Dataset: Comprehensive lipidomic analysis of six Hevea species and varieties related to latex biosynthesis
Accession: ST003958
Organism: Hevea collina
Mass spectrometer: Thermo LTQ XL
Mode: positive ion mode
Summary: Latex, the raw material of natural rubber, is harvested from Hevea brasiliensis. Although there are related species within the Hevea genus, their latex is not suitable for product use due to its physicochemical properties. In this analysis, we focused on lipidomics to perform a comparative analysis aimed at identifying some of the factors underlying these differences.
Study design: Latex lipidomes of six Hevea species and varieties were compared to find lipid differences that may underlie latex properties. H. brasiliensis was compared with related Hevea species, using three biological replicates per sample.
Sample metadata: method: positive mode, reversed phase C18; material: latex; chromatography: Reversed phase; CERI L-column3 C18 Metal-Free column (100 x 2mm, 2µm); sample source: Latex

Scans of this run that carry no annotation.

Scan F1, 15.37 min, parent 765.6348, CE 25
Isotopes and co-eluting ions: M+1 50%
m_z: [765.6306, 563.3732, 513.7556, 484.3522, 474.9588, 417.4193, 411.8534, 366.9143, 265.0545, 182.2078, 144.9352, 134.0183, 115.8747]
RelativeIntensity: [100, 20, 15, 18, 16, 19, 18, 17, 18, 16, 20, 15, 17]

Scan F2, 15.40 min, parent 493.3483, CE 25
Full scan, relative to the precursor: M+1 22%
m_z: [493.3508, 423.2390, 375.8369, 343.3157, 125.8716]
RelativeIntensity: [100, 12, 11, 12, 10]

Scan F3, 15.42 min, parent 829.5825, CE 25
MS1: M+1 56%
m_z: [794.9468, 704.3058, 529.3599, 474.1414, 439.2919, 367.8758, 316.7120, 316.1177, 273.1167, 257.7288, 254.1830, 239.2964, 218.0069]
RelativeIntensity: [99, 88, 87, 71, 82, 82, 100, 84, 91, 83, 93, 82, 87]

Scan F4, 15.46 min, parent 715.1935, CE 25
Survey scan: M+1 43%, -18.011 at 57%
m_z: [697.1833, 467.2611, 455.7437, 396.9035, 202.2023, 184.1785, 169.0487, 141.8840, 121.0281, 118.0772, 110.0359]
RelativeIntensity: [100, 12, 17, 15, 15, 13, 13, 12, 91, 13, 15]

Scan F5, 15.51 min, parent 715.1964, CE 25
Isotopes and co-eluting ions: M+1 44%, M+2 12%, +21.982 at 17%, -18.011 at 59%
m_z: [697.1845, 395.2726, 203.1813, 200.0878, 124.1587, 121.0280, 113.0648]
RelativeIntensity: [100, 13, 13, 12, 12, 95, 11]

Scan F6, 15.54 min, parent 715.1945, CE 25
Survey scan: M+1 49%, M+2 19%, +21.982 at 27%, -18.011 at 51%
m_z: [697.1834, 614.0887, 597.4990, 512.7776, 359.1165, 334.3123, 334.2798, 211.0634, 159.1828, 140.1328, 121.0279]
RelativeIntensity: [93, 15, 15, 16, 14, 15, 15, 15, 15, 12, 100]

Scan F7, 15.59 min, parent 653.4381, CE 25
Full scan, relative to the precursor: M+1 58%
m_z: [653.4393, 542.2960, 497.7202, 367.4303, 353.2336, 306.7977, 260.7066, 170.0207, 132.8808, 119.0851]
RelativeIntensity: [18, 4, 4, 4, 4, 4, 4, 4, 4, 100]

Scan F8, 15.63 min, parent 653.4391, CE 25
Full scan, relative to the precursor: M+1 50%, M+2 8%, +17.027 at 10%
m_z: [653.4399, 647.6755, 515.1544, 512.0290, 499.8940, 461.4552, 303.3676, 267.1079, 141.1766, 119.0852]
RelativeIntensity: [18, 3, 3, 3, 3, 3, 3, 3, 3, 100]

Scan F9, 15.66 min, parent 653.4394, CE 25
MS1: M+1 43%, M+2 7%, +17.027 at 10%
m_z: [653.4396, 628.1407, 550.4214, 443.4654, 433.2418, 388.7089, 358.7328, 270.0209, 231.7904, 199.9196, 196.1653, 171.0340, 119.0851]
RelativeIntensity: [21, 3, 3, 3, 3, 3, 3, 3, 3, 3, 3, 3, 100]

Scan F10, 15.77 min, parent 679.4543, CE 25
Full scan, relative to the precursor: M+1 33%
m_z: [679.4501, 661.4360, 564.8645, 514.0182, 430.7325, 364.6757, 313.7093, 274.0292, 192.9416, 133.0642, 119.0851, 108.0519]
RelativeIntensity: [18, 6, 4, 5, 4, 4, 5, 5, 4, 18, 100, 5]

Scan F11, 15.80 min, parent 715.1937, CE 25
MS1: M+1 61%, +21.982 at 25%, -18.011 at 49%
m_z: [713.1939, 697.1801, 647.8929, 512.6232, 457.7360, 339.0502, 262.2657, 167.8347, 160.8737, 121.0280, 100.0610]
RelativeIntensity: [18, 100, 13, 12, 15, 11, 13, 12, 11, 98, 12]

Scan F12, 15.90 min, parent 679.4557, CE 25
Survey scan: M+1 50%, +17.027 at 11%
m_z: [679.4566, 650.1481, 519.0732, 448.7476, 398.1040, 384.9395, 291.9029, 133.0647, 119.0852, 113.1076]
RelativeIntensity: [26, 4, 6, 4, 5, 4, 5, 21, 100, 6]

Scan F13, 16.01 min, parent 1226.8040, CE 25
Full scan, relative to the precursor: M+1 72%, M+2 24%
m_z: [971.6428, 687.3180, 598.7961, 474.1554, 456.1252, 380.9979, 298.1648, 288.7436, 259.1691, 207.7798, 182.9256, 148.8504, 124.1250, 105.9317]
RelativeIntensity: [94, 100, 89, 78, 95, 75, 77, 80, 97, 95, 82, 82, 84, 77]

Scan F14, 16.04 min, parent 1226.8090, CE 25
m_z: [1067.5159, 828.1392, 776.8184, 738.1745, 702.0056, 531.1378, 468.1397, 464.4324, 409.2895, 353.1942, 339.3341, 255.0809, 218.9519, 106.0303]
RelativeIntensity: [86, 82, 92, 88, 80, 80, 82, 100, 82, 80, 79, 76, 91, 96]

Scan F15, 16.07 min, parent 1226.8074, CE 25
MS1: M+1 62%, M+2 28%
m_z: [1129.9314, 1018.9724, 995.5538, 898.6031, 886.4611, 857.8162, 657.5748, 408.4895, 326.0754, 305.7599, 199.8634, 195.1299, 188.1899, 168.8531]
RelativeIntensity: [100, 43, 39, 42, 59, 47, 38, 44, 50, 42, 41, 38, 47, 38]

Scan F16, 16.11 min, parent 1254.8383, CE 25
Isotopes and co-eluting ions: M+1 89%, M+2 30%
m_z: [1129.9229, 1117.2256, 587.8435, 425.4437, 415.1585, 272.8243, 261.9671, 259.1693, 236.8701, 230.9300, 222.9697]
RelativeIntensity: [100, 68, 53, 50, 55, 53, 47, 83, 55, 50, 52]

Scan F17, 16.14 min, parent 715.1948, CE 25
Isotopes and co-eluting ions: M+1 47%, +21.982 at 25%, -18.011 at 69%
m_z: [697.1847, 603.0890, 573.5682, 418.7772, 379.1783, 305.7612, 215.0102, 199.0440, 121.0844, 121.0281]
RelativeIntensity: [100, 13, 12, 12, 12, 12, 12, 12, 12, 75]

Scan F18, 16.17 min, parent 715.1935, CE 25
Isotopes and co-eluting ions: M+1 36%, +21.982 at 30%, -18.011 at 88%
m_z: [697.1854, 457.6557, 452.4660, 386.9998, 327.3750, 297.1408, 289.2620, 261.7591, 243.2558, 222.8464, 160.1057, 121.0282, 104.0984]
RelativeIntensity: [100, 17, 11, 11, 10, 11, 11, 11, 12, 13, 10, 97, 12]

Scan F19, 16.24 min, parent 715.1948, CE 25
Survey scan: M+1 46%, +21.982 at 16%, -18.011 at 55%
m_z: [697.1830, 597.9916, 584.2857, 469.0724, 399.8817, 348.6526, 239.7512, 221.8267, 217.2395, 156.8707, 121.0279]
RelativeIntensity: [100, 12, 13, 13, 12, 13, 12, 12, 12, 11, 92]

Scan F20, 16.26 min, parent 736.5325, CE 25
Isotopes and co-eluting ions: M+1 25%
m_z: [736.5319, 645.7883, 538.8856, 492.4413, 320.6949, 295.1646, 218.7982, 169.0795, 131.0320, 121.9852]
RelativeIntensity: [100, 3, 4, 4, 4, 5, 4, 4, 4, 4]

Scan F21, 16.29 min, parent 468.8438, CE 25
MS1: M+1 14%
m_z: [378.8514, 327.2242, 306.1012, 300.2538, 280.3182, 188.0171, 188.0115, 156.0604, 117.8524]
RelativeIntensity: [100, 69, 77, 65, 70, 56, 59, 57, 60]

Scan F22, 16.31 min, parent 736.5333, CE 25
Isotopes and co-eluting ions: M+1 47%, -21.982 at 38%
m_z: [736.5325, 645.2778, 593.6160, 553.2094, 547.6198, 319.0473, 276.9639, 251.7269, 214.0508, 121.8947]
RelativeIntensity: [100, 4, 3, 3, 4, 4, 3, 4, 4, 4]

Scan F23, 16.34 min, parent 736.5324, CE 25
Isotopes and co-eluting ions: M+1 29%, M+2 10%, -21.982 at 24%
m_z: [736.5311, 526.8885, 512.2154, 460.3476, 191.0297, 170.0169, 162.8157]
RelativeIntensity: [100, 3, 4, 3, 4, 3, 4]

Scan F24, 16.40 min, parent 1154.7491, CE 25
m_z: [1129.8763, 1108.7892, 1106.6565, 801.3352, 752.8843, 612.7806, 572.3683, 538.1189, 494.4445, 432.4105, 235.2987, 234.8133, 177.1842, 118.1129]
RelativeIntensity: [100, 44, 51, 55, 49, 47, 37, 40, 47, 49, 52, 37, 44, 35]

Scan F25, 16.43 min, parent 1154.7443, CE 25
m_z: [1129.9064, 947.4813, 932.0797, 808.1083, 745.2885, 474.1122, 438.3808, 320.8474, 236.9516, 172.1567, 158.7995, 135.8776, 116.8821]
RelativeIntensity: [100, 82, 85, 79, 94, 75, 80, 77, 68, 64, 76, 64, 73]

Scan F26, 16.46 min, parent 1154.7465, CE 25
m_z: [1139.4097, 1129.9032, 1046.6730, 1035.1965, 873.7657, 871.5399, 671.7134, 614.9648, 558.0535, 379.1075, 224.2510, 155.0026, 150.0390, 147.0808]
RelativeIntensity: [58, 100, 43, 40, 41, 37, 43, 70, 43, 42, 40, 42, 40, 42]

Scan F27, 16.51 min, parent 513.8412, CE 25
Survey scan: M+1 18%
m_z: [496.9371, 446.6605, 415.3947, 316.2916, 124.0392]
RelativeIntensity: [100, 94, 98, 84, 88]

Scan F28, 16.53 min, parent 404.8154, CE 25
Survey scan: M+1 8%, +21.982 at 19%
m_z: [398.2780, 393.9276, 202.9727, 185.1917]
RelativeIntensity: [86, 85, 78, 100]

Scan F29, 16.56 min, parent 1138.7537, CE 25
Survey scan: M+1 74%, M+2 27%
m_z: [1129.9088, 1030.1965, 737.9071, 731.4086, 730.7994, 729.2837, 675.3624, 619.2911, 563.2252, 544.5708, 358.9107, 284.2242, 197.0903, 113.0890]
RelativeIntensity: [52, 35, 35, 69, 38, 66, 71, 53, 100, 35, 34, 46, 35, 38]

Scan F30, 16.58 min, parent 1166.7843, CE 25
m_z: [1166.7841, 1129.9167, 540.4460, 490.1692, 391.2493, 329.3976]
RelativeIntensity: [75, 100, 38, 36, 41, 35]

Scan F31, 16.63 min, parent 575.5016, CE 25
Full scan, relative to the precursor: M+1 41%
m_z: [575.5038, 550.0324, 525.0988, 448.7908, 375.0637, 331.1301, 179.8155, 163.8629, 106.0124]
RelativeIntensity: [100, 9, 8, 8, 9, 7, 8, 8, 7]

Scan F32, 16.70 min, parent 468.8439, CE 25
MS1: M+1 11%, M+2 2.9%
m_z: [468.8425, 158.6247, 155.6004, 109.2079]
RelativeIntensity: [100, 31, 35, 29]

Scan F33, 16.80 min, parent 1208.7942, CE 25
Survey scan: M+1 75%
m_z: [1182.1633, 1129.9182, 1106.6516, 1092.5616, 1002.1464, 915.0965, 828.0067, 744.8808, 445.0073, 268.0605, 257.1533, 201.0885, 144.8385, 108.8823]
RelativeIntensity: [35, 61, 59, 36, 40, 35, 39, 37, 34, 34, 100, 43, 35, 34]

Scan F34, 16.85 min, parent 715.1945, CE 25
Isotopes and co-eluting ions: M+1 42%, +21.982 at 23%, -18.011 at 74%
m_z: [705.0923, 697.1846, 599.5020, 389.1501, 342.9988, 295.8086, 289.0782, 247.0009, 241.7611, 214.8578, 144.1407, 138.8870, 121.0280]
RelativeIntensity: [18, 91, 40, 17, 13, 14, 13, 13, 15, 15, 21, 15, 100]

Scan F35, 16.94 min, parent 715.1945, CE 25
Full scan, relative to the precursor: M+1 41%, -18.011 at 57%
m_z: [697.1844, 650.6501, 612.5045, 599.5037, 548.6722, 502.4177, 387.2449, 339.1804, 201.1312, 175.8414, 172.8039, 155.8307, 121.0282, 120.9555]
RelativeIntensity: [100, 12, 13, 26, 15, 13, 16, 14, 13, 13, 13, 13, 68, 13]

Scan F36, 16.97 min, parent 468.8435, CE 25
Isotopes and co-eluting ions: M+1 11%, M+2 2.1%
m_z: [424.2061, 416.9249, 362.8388, 337.3703, 154.1883]
RelativeIntensity: [78, 79, 91, 100, 80]

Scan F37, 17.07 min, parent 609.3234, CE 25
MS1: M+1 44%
m_z: [609.3249, 564.4856, 410.3654, 409.7512, 397.7494, 363.0785, 318.6651, 119.9370]
RelativeIntensity: [100, 3, 4, 4, 4, 4, 4, 3]

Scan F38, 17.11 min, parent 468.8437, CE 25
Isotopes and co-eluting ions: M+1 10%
m_z: [342.9441, 240.0349, 200.0286, 148.1417, 123.9632]
RelativeIntensity: [99, 87, 87, 100, 80]

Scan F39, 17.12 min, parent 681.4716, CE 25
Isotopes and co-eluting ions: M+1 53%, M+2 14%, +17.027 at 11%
m_z: [681.4683, 661.2886, 655.2136, 452.6660, 432.3479, 410.2282, 402.2460, 368.8233, 206.9092, 186.8485, 179.1805, 171.9390, 151.1462, 119.0850]
RelativeIntensity: [22, 5, 5, 6, 6, 6, 5, 6, 5, 6, 6, 6, 7, 100]

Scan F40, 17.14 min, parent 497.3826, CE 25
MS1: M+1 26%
m_z: [497.3833, 248.6151, 205.6147, 197.0180, 114.7555, 113.9588, 109.1987]
RelativeIntensity: [100, 11, 10, 9, 11, 9, 10]

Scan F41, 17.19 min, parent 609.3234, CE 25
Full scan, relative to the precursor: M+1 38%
m_z: [609.3265, 506.0958, 398.2419, 104.9472]
RelativeIntensity: [100, 12, 13, 14]

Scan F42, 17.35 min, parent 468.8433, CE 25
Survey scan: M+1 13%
m_z: [442.1423, 435.0748, 426.0536, 412.3119, 274.2644, 191.7702, 109.8660]
RelativeIntensity: [85, 81, 94, 84, 100, 86, 90]

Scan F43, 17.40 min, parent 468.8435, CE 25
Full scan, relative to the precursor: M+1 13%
m_z: [434.9720, 285.2802, 228.8824, 186.1581]
RelativeIntensity: [100, 91, 80, 83]

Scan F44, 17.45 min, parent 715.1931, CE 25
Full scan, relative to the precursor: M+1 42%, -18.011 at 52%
m_z: [697.1857, 650.6219, 606.5103, 499.4905, 458.4133, 195.0099, 121.0283, 106.9541]
RelativeIntensity: [100, 12, 12, 15, 12, 14, 99, 11]

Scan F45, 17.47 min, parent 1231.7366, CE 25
m_z: [1231.7417, 1129.9092, 1106.6628, 1091.6820, 765.0568, 583.1188, 559.9189, 342.9121, 293.7947, 236.7964, 172.8162, 134.9812, 123.0383, 104.0679]
RelativeIntensity: [100, 37, 26, 22, 19, 24, 25, 25, 19, 20, 19, 20, 23, 18]

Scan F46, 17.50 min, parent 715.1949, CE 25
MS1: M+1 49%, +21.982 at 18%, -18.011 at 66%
m_z: [697.1865, 583.3470, 544.3093, 460.9659, 401.2568, 273.9900, 247.0139, 121.0281]
RelativeIntensity: [100, 20, 20, 21, 18, 18, 17, 82]

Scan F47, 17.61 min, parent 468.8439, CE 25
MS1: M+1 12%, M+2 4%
m_z: [423.8490, 378.8534, 293.3217, 270.8001, 267.8412, 218.0267, 198.9978, 104.9996]
RelativeIntensity: [100, 95, 70, 65, 62, 77, 66, 77]

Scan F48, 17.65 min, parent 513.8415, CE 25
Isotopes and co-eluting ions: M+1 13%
m_z: [254.5452, 132.4622, 127.7186]
RelativeIntensity: [100, 75, 92]

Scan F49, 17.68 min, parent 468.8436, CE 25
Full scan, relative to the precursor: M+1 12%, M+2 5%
m_z: [419.4982, 375.2194, 338.0221, 283.3288, 247.8266, 169.1448, 126.9299, 117.0697]
RelativeIntensity: [89, 78, 79, 100, 73, 68, 81, 80]

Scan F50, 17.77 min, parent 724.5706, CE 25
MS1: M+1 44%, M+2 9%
m_z: [724.5738, 714.2851, 639.1713, 562.5225, 546.5200, 544.5076, 300.2921, 280.2636, 262.2528, 246.7744, 200.9252, 140.0801, 128.8736, 125.8339]
RelativeIntensity: [57, 7, 7, 11, 15, 56, 6, 8, 100, 6, 6, 6, 6, 6]

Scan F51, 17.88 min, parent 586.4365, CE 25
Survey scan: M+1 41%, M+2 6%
m_z: [586.4375, 530.3752, 474.3117, 418.2456, 416.2742, 229.2678, 165.7989, 107.0848, 105.0996, 101.8791]
RelativeIntensity: [100, 71, 80, 14, 5, 5, 5, 4, 4, 5]

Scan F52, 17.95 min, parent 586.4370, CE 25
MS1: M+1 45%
m_z: [586.4377, 555.2744, 530.3750, 519.5605, 492.9069, 474.3130, 418.2505, 348.9799, 230.2300, 176.1986]
RelativeIntensity: [100, 5, 65, 6, 5, 71, 16, 5, 5, 5]

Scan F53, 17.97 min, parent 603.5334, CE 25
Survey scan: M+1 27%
m_z: [603.5327, 601.5200, 596.4687, 555.8190, 412.4506, 375.9675, 293.9103, 147.1463, 132.8946]
RelativeIntensity: [100, 48, 10, 10, 9, 9, 9, 8, 10]

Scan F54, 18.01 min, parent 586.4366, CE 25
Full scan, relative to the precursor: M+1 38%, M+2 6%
m_z: [586.4384, 560.7300, 548.0300, 535.3760, 530.3760, 474.3130, 470.6868, 206.8197, 168.0864, 139.9498]
RelativeIntensity: [100, 9, 10, 8, 75, 94, 10, 9, 7, 9]

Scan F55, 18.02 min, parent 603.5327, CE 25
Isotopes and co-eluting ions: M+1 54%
m_z: [603.5317, 601.5204, 553.6689, 411.3085, 406.1532, 392.4120, 372.3711, 252.1795, 184.0907, 135.8321, 108.9093, 102.1104]
RelativeIntensity: [100, 71, 11, 14, 13, 12, 12, 12, 10, 12, 11, 12]

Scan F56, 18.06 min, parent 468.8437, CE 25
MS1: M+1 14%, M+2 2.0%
m_z: [228.1380, 149.9601, 108.0592, 101.0105]
RelativeIntensity: [97, 95, 91, 100]

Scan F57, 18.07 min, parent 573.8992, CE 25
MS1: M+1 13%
m_z: [494.7174, 213.8100, 159.1222, 149.1835, 143.1864, 134.9530]
RelativeIntensity: [88, 100, 87, 87, 96, 70]

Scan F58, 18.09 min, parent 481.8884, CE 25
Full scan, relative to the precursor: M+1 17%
m_z: [420.0472, 410.0156, 401.4438, 396.9333, 382.9133, 329.2438, 253.0348, 168.9963, 151.9086]
RelativeIntensity: [84, 79, 81, 83, 92, 91, 78, 100, 82]

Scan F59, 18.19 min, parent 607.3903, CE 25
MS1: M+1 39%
m_z: [607.3925, 551.3301, 525.3001, 524.5569, 495.2640, 484.5156, 433.9921, 422.9069, 336.1782, 284.9792, 218.9425, 205.2452, 159.1361]
RelativeIntensity: [100, 90, 28, 22, 98, 26, 30, 27, 23, 22, 24, 24, 22]

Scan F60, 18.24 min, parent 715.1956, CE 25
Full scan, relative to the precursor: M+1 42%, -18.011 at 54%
m_z: [713.2250, 697.1841, 682.3868, 121.0277]
RelativeIntensity: [19, 100, 18, 95]

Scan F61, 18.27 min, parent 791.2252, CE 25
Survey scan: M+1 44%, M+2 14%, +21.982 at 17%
m_z: [791.2304, 789.2065, 745.4177, 502.4709, 410.2111, 395.8435, 260.0664, 215.0343, 213.0538, 146.9528, 121.0277, 101.9966]
RelativeIntensity: [88, 27, 19, 17, 19, 22, 17, 15, 37, 17, 100, 15]

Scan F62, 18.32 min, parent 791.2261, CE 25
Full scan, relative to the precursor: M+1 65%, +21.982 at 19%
m_z: [791.2244, 789.1979, 728.9873, 633.7787, 581.9094, 395.7205, 385.0699, 337.9494, 322.8235, 295.3005, 213.0546, 121.0277]
RelativeIntensity: [100, 45, 19, 20, 22, 17, 15, 20, 16, 20, 39, 81]

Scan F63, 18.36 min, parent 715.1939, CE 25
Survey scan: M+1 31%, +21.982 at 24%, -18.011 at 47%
m_z: [697.1842, 668.8547, 653.2907, 409.2849, 322.9569, 142.9070, 125.0437, 121.0280]
RelativeIntensity: [100, 16, 13, 16, 14, 14, 12, 96]

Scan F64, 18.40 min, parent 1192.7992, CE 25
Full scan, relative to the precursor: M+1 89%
m_z: [1129.8749, 1069.2498, 524.1744, 510.2426, 483.9644, 332.8893, 315.8606, 259.1679, 251.1012, 216.2251, 185.0874, 178.1245, 158.9106, 149.9292]
RelativeIntensity: [45, 33, 28, 30, 29, 31, 34, 100, 42, 30, 29, 31, 33, 29]

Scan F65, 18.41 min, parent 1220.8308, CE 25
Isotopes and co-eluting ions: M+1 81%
m_z: [1193.1147, 1129.9260, 866.4299, 818.3613, 756.8171, 749.5826, 389.7181, 315.9048, 259.1680, 200.0148, 153.0063, 147.0223, 125.0617, 124.9800]
RelativeIntensity: [10, 18, 9, 10, 9, 10, 11, 9, 100, 10, 10, 8, 10, 9]

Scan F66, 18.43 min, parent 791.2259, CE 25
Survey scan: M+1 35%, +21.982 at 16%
m_z: [791.2272, 789.2327, 719.3059, 710.2572, 694.1233, 472.7047, 397.1865, 332.7850, 235.8866, 213.0535, 197.9529, 121.0277, 120.8532, 119.8353]
RelativeIntensity: [87, 27, 21, 16, 18, 17, 20, 17, 18, 36, 17, 100, 19, 16]

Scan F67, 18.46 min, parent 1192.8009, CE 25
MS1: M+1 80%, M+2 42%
m_z: [1064.8298, 855.9870, 828.7391, 750.4218, 731.2764, 673.9012, 649.1378, 566.0833, 469.8353, 468.6656, 259.1683, 251.0504, 216.0400, 138.8404]
RelativeIntensity: [30, 30, 29, 27, 29, 31, 32, 34, 28, 26, 100, 34, 27, 27]

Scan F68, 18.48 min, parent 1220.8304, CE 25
m_z: [1086.1294, 933.7461, 754.8330, 683.5262, 669.3195, 625.4840, 445.0231, 259.1682, 245.1753, 238.8711, 143.8483, 120.9041]
RelativeIntensity: [13, 13, 14, 15, 15, 14, 12, 100, 14, 12, 13, 16]

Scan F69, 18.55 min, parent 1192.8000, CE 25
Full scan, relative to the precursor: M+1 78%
m_z: [1177.0513, 1133.5393, 1129.9050, 848.2135, 668.9153, 626.8144, 623.6718, 505.7211, 465.6851, 309.2509, 259.1683, 172.8275, 112.9537, 103.9579]
RelativeIntensity: [47, 41, 100, 46, 45, 45, 43, 42, 53, 47, 57, 41, 42, 42]

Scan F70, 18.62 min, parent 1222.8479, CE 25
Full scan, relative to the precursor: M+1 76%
m_z: [1222.8472, 1219.1927, 1129.9110, 899.6100, 840.6585, 785.3481, 731.4098, 729.2822, 675.3519, 621.5137, 592.5010, 563.2258, 259.1693, 135.8719]
RelativeIntensity: [100, 2, 4, 2, 2, 3, 4, 4, 4, 2, 2, 4, 5, 4]

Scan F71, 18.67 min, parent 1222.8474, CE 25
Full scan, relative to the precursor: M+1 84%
m_z: [1222.8463, 1220.6621, 1129.9435, 1106.7177, 843.5276, 787.4726, 785.3403, 731.4151, 729.2853, 675.3442, 619.2817, 563.2245, 259.1685, 135.8715]
RelativeIntensity: [100, 1, 3, 1, 2, 1, 2, 5, 3, 3, 2, 3, 3, 5]

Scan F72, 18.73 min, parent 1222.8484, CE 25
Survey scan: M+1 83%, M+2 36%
m_z: [1222.8461, 1129.9048, 1106.6284, 991.3990, 864.1909, 841.4163, 785.3453, 731.4100, 729.2924, 675.3475, 619.2767, 563.2207, 259.1676, 135.8717]
RelativeIntensity: [100, 2, 2, 2, 1, 2, 2, 3, 3, 4, 2, 3, 3, 5]

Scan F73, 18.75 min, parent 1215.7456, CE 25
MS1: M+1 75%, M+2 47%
m_z: [1215.7446, 1142.3192, 1129.9069, 1040.2002, 917.7571, 841.0973, 770.3049, 722.3394, 600.8876, 263.0120, 236.2624, 135.0822, 108.1077]
RelativeIntensity: [100, 1, 2, 1, 1, 1, 1, 1, 1, 1, 1, 4, 1]

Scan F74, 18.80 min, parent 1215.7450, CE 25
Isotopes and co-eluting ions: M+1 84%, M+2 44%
m_z: [1215.7424, 1163.7087, 943.9379, 931.6030, 810.6091, 721.4178, 575.1899, 569.5869, 399.6586, 341.2855, 154.8970, 151.1297, 143.9754, 135.0824]
RelativeIntensity: [100, 2, 2, 3, 3, 2, 2, 2, 2, 2, 2, 2, 2, 5]

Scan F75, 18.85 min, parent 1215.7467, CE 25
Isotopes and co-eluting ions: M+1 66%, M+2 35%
m_z: [1215.7449, 1181.4840, 1129.8885, 1017.4627, 938.8601, 932.6693, 817.7388, 734.2602, 710.6000, 707.6385, 379.9853, 257.7351, 217.7531, 135.0816]
RelativeIntensity: [100, 4, 6, 4, 4, 4, 4, 4, 4, 4, 4, 4, 4, 5]

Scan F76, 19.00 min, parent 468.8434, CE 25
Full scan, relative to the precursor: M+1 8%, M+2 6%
m_z: [451.5058, 381.3054, 167.9479, 135.0648, 114.0339, 113.8601]
RelativeIntensity: [83, 100, 91, 88, 70, 77]

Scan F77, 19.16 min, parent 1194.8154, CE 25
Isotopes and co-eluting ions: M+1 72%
m_z: [1129.9204, 1116.0636, 1106.6519, 930.5222, 899.6036, 897.4846, 843.5557, 841.4076, 785.3444, 731.4090, 729.2816, 675.3515, 619.2814, 563.2255]
RelativeIntensity: [50, 33, 39, 30, 36, 31, 33, 56, 37, 94, 100, 76, 40, 63]

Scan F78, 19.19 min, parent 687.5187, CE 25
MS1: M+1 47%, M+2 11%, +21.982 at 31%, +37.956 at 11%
m_z: [687.5181, 676.1893, 669.5092, 528.4263, 397.2957, 379.2839, 365.2679, 361.2789, 306.2504, 305.2472, 292.2346, 291.2316, 249.1850, 235.1703]
RelativeIntensity: [100, 1, 3, 2, 2, 11, 6, 2, 4, 49, 2, 32, 2, 3]

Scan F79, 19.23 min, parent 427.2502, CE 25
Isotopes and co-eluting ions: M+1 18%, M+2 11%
m_z: [427.2513, 395.9375, 289.3470, 243.9646, 226.0857, 153.1644, 139.9988, 134.1653, 133.0196]
RelativeIntensity: [100, 7, 6, 6, 6, 8, 6, 5, 5]

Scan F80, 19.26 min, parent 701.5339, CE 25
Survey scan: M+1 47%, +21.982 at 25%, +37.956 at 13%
m_z: [701.5338, 699.1948, 614.3398, 397.2935, 380.2834, 379.2843, 361.2698, 348.0448, 323.2601, 306.2503, 305.2470, 249.1828, 176.8408]
RelativeIntensity: [100, 2, 2, 2, 3, 25, 2, 2, 3, 11, 81, 3, 2]

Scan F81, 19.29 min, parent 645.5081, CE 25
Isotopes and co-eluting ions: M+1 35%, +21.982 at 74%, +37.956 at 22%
m_z: [645.5102, 580.6888, 532.3411, 522.5263, 514.7297, 369.3689, 354.2916, 337.2701, 291.2323, 288.1993, 222.1987, 152.1557, 134.9173, 126.0665]
RelativeIntensity: [100, 19, 24, 22, 21, 23, 19, 33, 51, 21, 23, 23, 20, 20]

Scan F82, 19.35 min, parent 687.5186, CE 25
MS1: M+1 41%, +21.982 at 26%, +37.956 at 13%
m_z: [687.5172, 685.4878, 685.4557, 678.1990, 618.7343, 544.8713, 466.5584, 379.2846, 365.2661, 305.2462, 304.3414, 299.3449, 291.2316, 232.8666]
RelativeIntensity: [100, 6, 6, 6, 5, 6, 6, 12, 14, 53, 7, 6, 39, 6]

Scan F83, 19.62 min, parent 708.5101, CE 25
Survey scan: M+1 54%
m_z: [708.5099, 663.4526, 607.3901, 551.3279, 495.2651]
RelativeIntensity: [18, 100, 68, 50, 30]

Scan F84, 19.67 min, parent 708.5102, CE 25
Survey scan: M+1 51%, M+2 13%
m_z: [708.5106, 663.4526, 607.3900, 551.3279, 495.2653, 439.2035]
RelativeIntensity: [22, 100, 55, 45, 31, 3]

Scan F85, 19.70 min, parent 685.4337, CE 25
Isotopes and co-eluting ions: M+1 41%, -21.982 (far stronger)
m_z: [685.8312, 685.4356, 685.1962, 685.0355]
RelativeIntensity: [1, 100, 1, 1]

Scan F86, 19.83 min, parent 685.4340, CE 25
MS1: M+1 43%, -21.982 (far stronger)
m_z: [685.4353, 685.2508]
RelativeIntensity: [100, 1]

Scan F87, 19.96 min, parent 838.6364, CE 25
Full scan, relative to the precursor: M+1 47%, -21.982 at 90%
m_z: [838.6351, 673.6093, 551.3124, 503.1451, 434.8420, 423.6724, 347.4057, 255.8700, 114.1114]
RelativeIntensity: [100, 3, 4, 2, 2, 3, 2, 2, 2]

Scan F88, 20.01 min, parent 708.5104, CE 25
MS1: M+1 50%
m_z: [708.5117, 679.4508, 663.4527, 607.3906, 551.3276, 495.2653, 439.2041]
RelativeIntensity: [20, 2, 100, 54, 41, 28, 3]

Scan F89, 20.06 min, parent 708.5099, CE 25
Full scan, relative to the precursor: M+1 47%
m_z: [708.5104, 663.4521, 623.3856, 607.3893, 551.3278, 495.2647, 439.2057]
RelativeIntensity: [16, 100, 2, 59, 45, 30, 2]

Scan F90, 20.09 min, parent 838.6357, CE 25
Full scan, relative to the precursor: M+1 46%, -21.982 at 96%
m_z: [838.6340, 683.1316, 652.2075, 619.5749, 608.2298, 481.8032, 403.8513, 392.3530, 360.0488, 348.8209, 239.1689, 236.2545, 107.0408, 106.9788]
RelativeIntensity: [100, 8, 8, 9, 8, 8, 7, 8, 8, 8, 8, 8, 8, 8]

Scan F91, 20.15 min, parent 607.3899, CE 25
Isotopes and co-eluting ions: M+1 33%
m_z: [607.3895, 605.5566, 551.3267, 541.3640, 495.2636, 476.1599, 466.7439, 439.2043, 432.0682, 390.7267, 357.7722, 235.9539]
RelativeIntensity: [66, 42, 83, 9, 100, 11, 11, 24, 10, 10, 10, 12]
